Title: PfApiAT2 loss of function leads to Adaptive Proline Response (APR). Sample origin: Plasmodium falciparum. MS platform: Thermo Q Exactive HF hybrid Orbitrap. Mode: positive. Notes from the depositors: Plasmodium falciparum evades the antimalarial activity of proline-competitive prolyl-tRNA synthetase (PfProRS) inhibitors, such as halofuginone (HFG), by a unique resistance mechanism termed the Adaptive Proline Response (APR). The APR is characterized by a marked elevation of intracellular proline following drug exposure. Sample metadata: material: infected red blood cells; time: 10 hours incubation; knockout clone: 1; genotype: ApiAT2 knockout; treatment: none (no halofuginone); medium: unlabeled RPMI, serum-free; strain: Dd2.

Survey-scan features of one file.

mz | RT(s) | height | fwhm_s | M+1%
287.273 | 108 | 3.0e5 | 3 | -
161.132 | 108 | 1.7e6 | 2 | 13
596.532 | 108 | 6.2e5 | 4 | -
159.117 | 108 | 2.6e5 | 12 | -
550.491 | 108 | 2.5e5 | 3 | -
617.511 | 108 | 3.0e6 | 5 | 43
578.521 | 108 | 2.3e6 | 3 | -
223.988 | 108 | 2.0e6 | 4 | -
397.382 | 108 | 1.9e6 | 3 | 32
265.003 | 108 | 1.5e6 | 3 | -
383.366 | 108 | 1.5e6 | 2 | 27
243.210 | 108 | 1.4e6 | 2 | 18
645.543 | 108 | 1.3e6 | 4 | 48
375.216 | 108 | 1.2e6 | 4 | 27
147.117 | 108 | 1.2e6 | 2 | -
319.153 | 108 | 1.1e6 | 4 | -
135.117 | 108 | 1.0e6 | 3 | -
368.338 | 108 | 1.0e6 | 3 | -
175.148 | 108 | 1.0e6 | 2 | -
121.101 | 108 | 9.5e5 | 3 | -
626.570 | 108 | 8.9e5 | 4 | -
606.553 | 108 | 8.9e5 | 3 | 29
395.366 | 108 | 8.8e5 | 2 | 40
219.210 | 108 | 7.9e5 | 2 | -
203.179 | 108 | 7.6e5 | 2 | -
257.226 | 108 | 6.8e5 | 3 | -
287.236 | 108 | 6.8e5 | 7 | -
189.164 | 108 | 6.7e5 | 2 | -
149.132 | 108 | 6.4e5 | 3 | -
105.070 | 108 | 6.3e5 | 3 | -
381.351 | 108 | 5.8e5 | 2 | 35
661.155 | 108 | 5.4e5 | 2 | -
92.336 | 108 | 5.3e5 | 2 | -
602.522 | 108 | 5.1e5 | 3 | -
233.226 | 108 | 5.1e5 | 3 | -
620.532 | 108 | 5.0e5 | 3 | -
119.086 | 108 | 4.8e5 | 5 | -
123.117 | 108 | 4.6e5 | 3 | -
325.273 | 108 | 4.5e5 | 3 | -
133.101 | 108 | 4.2e5 | 3 | -
259.242 | 108 | 4.2e5 | 3 | -
205.195 | 108 | 4.1e5 | 2 | -
201.164 | 108 | 3.9e5 | 7 | -
359.159 | 108 | 3.9e5 | 3 | -
182.962 | 108 | 3.9e5 | 5 | -
476.337 | 108 | 3.9e5 | 2 | -
381.314 | 108 | 3.7e5 | 4 | -
245.226 | 108 | 3.7e5 | 2 | -
147.076 | 108 | 3.6e5 | 3 | -
272.969 | 108 | 3.6e5 | 4 | -
179.179 | 108 | 3.6e5 | 2 | -
285.257 | 108 | 3.5e5 | 2 | -
247.242 | 108 | 3.5e5 | 3 | -
229.194 | 108 | 3.3e5 | 3 | -
163.148 | 108 | 3.3e5 | 5 | -
271.242 | 108 | 3.2e5 | 3 | -
669.544 | 108 | 3.1e5 | 4 | -
299.273 | 108 | 3.1e5 | 2 | -
273.257 | 108 | 2.9e5 | 3 | -
303.231 | 108 | 2.9e5 | 13 | -
355.063 | 108 | 2.7e5 | 2 | -
469.235 | 108 | 2.6e5 | 3 | -
227.033 | 108 | 2.5e5 | 3 | -
399.325 | 109 | 1.9e6 | 3 | 29
582.342 | 109 | 8.0e5 | 4 | 46
200.972 | 109 | 7.5e5 | 3 | -
398.241 | 109 | 6.4e5 | 3 | -
616.175 | 109 | 5.8e5 | 3 | 55
569.315 | 109 | 4.2e5 | 3 | 42
587.297 | 109 | 3.9e5 | 3 | -
625.177 | 109 | 3.8e5 | 2 | 57
189.127 | 109 | 3.8e5 | 4 | -
217.195 | 109 | 3.7e5 | 3 | -
191.106 | 109 | 3.5e5 | 3 | -
455.372 | 109 | 3.1e5 | 3 | -
589.480 | 109 | 2.9e5 | 5 | -
217.143 | 109 | 2.9e5 | 3 | -
184.073 | 109 | 2.8e5 | 2 | -
215.179 | 109 | 2.6e5 | 2 | -
393.285 | 109 | 1.7e6 | 4 | -
502.243 | 109 | 2.9e5 | 3 | -
135.080 | 109 | 3.1e5 | 6 | -
376.258 | 110 | 1.3e6 | 4 | 27
421.316 | 110 | 9.4e5 | 3 | 25
291.101 | 110 | 8.5e5 | 4 | 32
387.325 | 110 | 8.3e5 | 2 | 34
409.331 | 110 | 4.3e5 | 3 | -
394.288 | 110 | 3.7e5 | 4 | -
701.277 | 110 | 3.3e5 | 4 | -
327.133 | 110 | 2.6e5 | 3 | -
462.202 | 110 | 2.8e6 | 4 | 27
449.148 | 110 | 2.0e6 | 3 | 20
632.451 | 110 | 1.4e6 | 3 | 37
417.336 | 110 | 1.3e6 | 3 | 34
418.222 | 110 | 5.5e5 | 3 | 33
522.239 | 110 | 5.1e5 | 3 | 33
457.329 | 110 | 3.9e5 | 2 | -
625.318 | 110 | 3.0e5 | 3 | -
438.157 | 110 | 2.9e5 | 3 | -
435.346 | 110 | 2.7e5 | 4 | -
620.362 | 110 | 3.6e5 | 3 | 47
279.112 | 111 | 7.9e5 | 5 | -
203.091 | 111 | 6.2e5 | 6 | -
672.628 | 111 | 5.1e5 | 3 | 46
418.175 | 111 | 4.8e5 | 5 | -
656.633 | 111 | 3.6e5 | 3 | 54
277.128 | 111 | 1.2e6 | 5 | -
674.642 | 111 | 6.4e5 | 3 | 52
563.264 | 111 | 5.7e5 | 3 | 43
157.049 | 111 | 4.4e5 | 5 | -
654.618 | 111 | 3.5e5 | 3 | 38
419.180 | 111 | 2.9e5 | 4 | -
72.069 | 111 | 2.8e5 | 2 | -
329.149 | 112 | 8.6e5 | 3 | 25
670.610 | 112 | 8.3e5 | 3 | 51
297.242 | 112 | 4.7e5 | 6 | 26
71.845 | 112 | 3.7e5 | 2 | -
634.612 | 112 | 3.4e5 | 3 | 65
418.279 | 112 | 3.4e5 | 6 | -
620.596 | 112 | 1.5e6 | 3 | 46
597.270 | 112 | 1.4e6 | 4 | 40
602.587 | 112 | 1.3e6 | 3 | 45
668.594 | 112 | 1.2e6 | 3 | 49
644.597 | 112 | 1.1e6 | 3 | -
655.275 | 112 | 4.9e5 | 6 | 45
219.174 | 112 | 4.7e5 | 4 | -
616.601 | 112 | 3.4e5 | 3 | -
211.109 | 112 | 9.3e5 | 3 | -
626.587 | 112 | 6.7e5 | 3 | 54
98.984 | 112 | 5.3e5 | 3 | -
237.185 | 112 | 3.7e5 | 11 | -
155.047 | 112 | 3.3e5 | 3 | -
581.239 | 112 | 2.7e5 | 3 | 49
448.186 | 113 | 6.5e5 | 4 | 28
645.600 | 113 | 5.1e5 | 3 | -
253.143 | 113 | 2.9e5 | 5 | -
454.173 | 113 | 1.1e6 | 3 | 24
313.237 | 113 | 1.0e6 | 10 | 25
625.264 | 113 | 5.7e5 | 8 | 43
657.254 | 113 | 5.2e5 | 5 | 36
618.581 | 113 | 4.3e5 | 3 | 43
615.326 | 113 | 4.1e5 | 3 | -
405.165 | 113 | 3.5e5 | 3 | -
174.149 | 113 | 2.8e5 | 3 | -
432.191 | 113 | 2.3e6 | 5 | 28
178.086 | 113 | 8.2e5 | 3 | -
210.112 | 113 | 4.3e5 | 3 | -
592.566 | 113 | 3.8e5 | 2 | 41
269.211 | 113 | 3.3e5 | 5 | -
600.571 | 113 | 3.0e5 | 3 | 50
508.207 | 114 | 1.8e6 | 4 | 31
633.231 | 114 | 5.2e5 | 4 | 43
455.225 | 114 | 3.2e5 | 4 | -
611.249 | 114 | 2.5e6 | 7 | 40
663.242 | 114 | 7.7e5 | 4 | 40
496.244 | 114 | 4.0e5 | 3 | -
301.118 | 114 | 3.2e5 | 3 | -
574.555 | 114 | 2.8e5 | 2 | 45
195.138 | 114 | 3.9e5 | 5 | -
548.358 | 114 | 2.6e5 | 3 | -
564.534 | 114 | 9.7e5 | 3 | 44
546.524 | 114 | 8.5e5 | 3 | 38
510.224 | 114 | 7.3e5 | 3 | 28
534.342 | 114 | 6.4e5 | 3 | 39
566.551 | 114 | 4.8e5 | 3 | 47
373.138 | 114 | 2.9e5 | 3 | -
269.128 | 115 | 2.2e6 | 4 | 19
520.327 | 115 | 2.0e6 | 3 | 30
560.500 | 115 | 8.1e5 | 3 | 38
556.441 | 115 | 4.1e5 | 2 | 40
660.352 | 115 | 3.3e5 | 3 | 46
518.493 | 115 | 1.8e6 | 3 | -
303.289 | 115 | 5.3e5 | 3 | 17
146.060 | 115 | 5.1e5 | 3 | -
558.485 | 115 | 3.8e5 | 3 | 46
484.163 | 115 | 3.5e5 | 5 | -
389.170 | 115 | 3.4e5 | 4 | -
503.300 | 115 | 3.1e5 | 3 | -
368.388 | 115 | 2.9e5 | 2 | -
536.503 | 115 | 1.5e6 | 3 | 42
399.250 | 115 | 1.1e6 | 3 | 22
267.112 | 115 | 6.1e5 | 3 | 25
506.493 | 116 | 4.7e5 | 3 | 41
540.534 | 116 | 3.3e5 | 3 | 36
500.179 | 116 | 3.1e5 | 3 | -
289.273 | 116 | 2.8e5 | 3 | -
519.496 | 116 | 6.6e5 | 3 | -
524.503 | 116 | 3.6e5 | 3 | 34
703.706 | 116 | 5.3e5 | 3 | 54
75.185 | 116 | 2.8e5 | 1 | -
340.356 | 116 | 2.8e6 | 3 | 29
375.154 | 116 | 8.8e5 | 4 | -
254.211 | 116 | 8.0e5 | 5 | -
510.488 | 116 | 7.5e5 | 3 | 41
357.144 | 116 | 3.5e5 | 4 | -
321.315 | 117 | 2.6e6 | 4 | 27
136.021 | 117 | 1.0e6 | 3 | -
275.258 | 117 | 9.0e5 | 3 | 16
492.477 | 117 | 8.4e5 | 3 | 40
339.323 | 117 | 4.6e5 | 4 | -
